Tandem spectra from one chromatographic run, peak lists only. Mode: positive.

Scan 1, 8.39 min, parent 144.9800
62.9295 (rel. 17.02)
103.9556 (rel. 13.79)
120.9649 (rel. 2.43)
121.9662 (rel. 100.00)
144.9822 (rel. 3.54)

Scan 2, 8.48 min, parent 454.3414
69.0428 (rel. 1.61)
98.9780 (rel. 1.96)
131.0259 (rel. 1.93)
152.1046 (rel. 2.11)
172.0492 (rel. 17.88)
305.2806 (rel. 15.37)
401.1196 (rel. 2.39)
454.3416 (rel. 100.00)

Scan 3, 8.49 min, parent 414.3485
71.9037 (rel. 3.83)
79.0155 (rel. 3.85)
91.9130 (rel. 5.61)
150.0676 (rel. 28.25)
151.0754 (rel. 100.00)
152.0815 (rel. 6.46)
191.1068 (rel. 28.76)
205.1219 (rel. 5.62)
309.0499 (rel. 4.13)
362.6576 (rel. 4.51)
414.3493 (rel. 82.96)

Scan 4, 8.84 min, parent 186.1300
88.0219 (rel. 7.65)
88.0807 (rel. 4.39)
186.1277 (rel. 100.00)

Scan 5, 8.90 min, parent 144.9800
62.9295 (rel. 19.14)
103.9556 (rel. 13.31)
121.9662 (rel. 100.00)
144.9823 (rel. 3.68)

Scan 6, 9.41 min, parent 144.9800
62.9295 (rel. 18.13)
103.9557 (rel. 11.94)
121.9662 (rel. 100.00)
144.9822 (rel. 3.59)

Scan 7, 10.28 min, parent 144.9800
57.9815 (rel. 3.54)
59.8903 (rel. 3.75)
62.9294 (rel. 10.02)
103.9556 (rel. 18.84)
121.9662 (rel. 100.00)

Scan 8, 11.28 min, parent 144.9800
62.9295 (rel. 21.25)
90.4099 (rel. 2.12)
103.9554 (rel. 15.55)
121.9662 (rel. 100.00)

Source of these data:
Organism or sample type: Mus musculus
MS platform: Q Exactive
Time: day -1
Strain: C57BL/6N
Method: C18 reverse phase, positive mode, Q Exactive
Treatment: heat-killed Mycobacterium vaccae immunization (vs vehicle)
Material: feces
Latitude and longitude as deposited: 40.10 N, 107.25 W
Setting: chronic disruption of rhythms
Social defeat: SHC
Dataset: ONR Primary - Stool
